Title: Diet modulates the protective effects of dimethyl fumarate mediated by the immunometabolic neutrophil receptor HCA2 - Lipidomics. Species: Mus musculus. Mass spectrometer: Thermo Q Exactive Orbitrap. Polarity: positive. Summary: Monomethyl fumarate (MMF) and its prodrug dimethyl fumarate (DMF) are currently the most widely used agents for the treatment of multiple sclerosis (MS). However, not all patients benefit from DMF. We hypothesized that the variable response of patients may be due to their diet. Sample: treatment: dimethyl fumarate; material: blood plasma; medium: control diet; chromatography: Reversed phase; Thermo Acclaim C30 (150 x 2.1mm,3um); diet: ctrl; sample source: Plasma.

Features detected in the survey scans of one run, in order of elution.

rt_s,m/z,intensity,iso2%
514,790.576,1.4e6,-
517,599.502,6.2e6,-
517,805.619,5.9e6,-
517,1686.141,4.9e6,70
517,1557.129,2.8e6,61
517,815.550,2.2e6,-
517,1598.132,1.9e6,-
519,896.534,5.2e6,-
519,841.566,2.6e6,-
523,796.583,6.1e6,-
523,625.517,5.4e6,-
523,1539.113,5.0e6,-
523,1610.115,4.8e6,-
523,613.518,4.5e6,-
523,792.551,2.7e6,-
523,1561.099,2.3e6,-
525,1520.206,7.5e6,-
525,1195.329,6.7e6,-
525,1606.101,2.4e6,-
525,1989.400,2.4e6,-
525,1656.109,1.9e6,-
529,2345.682,1.1e7,-
529,623.503,1.0e7,-
529,2346.186,9.7e6,-
529,1575.116,7.8e6,-
529,1184.841,7.3e6,-
529,1954.903,6.8e6,-
529,2380.675,3.9e6,-
529,2356.677,3.8e6,-
529,2337.676,3.7e6,-
529,2328.667,2.6e6,-
529,391.529,1.2e6,-
532,1965.895,6.3e6,-
532,2360.185,5.8e6,-
532,575.502,4.4e6,-
532,2305.670,3.2e6,77
532,2339.185,2.2e6,-
535,2394.686,1.1e7,-
535,808.503,1.0e7,-
535,2382.688,9.3e6,-
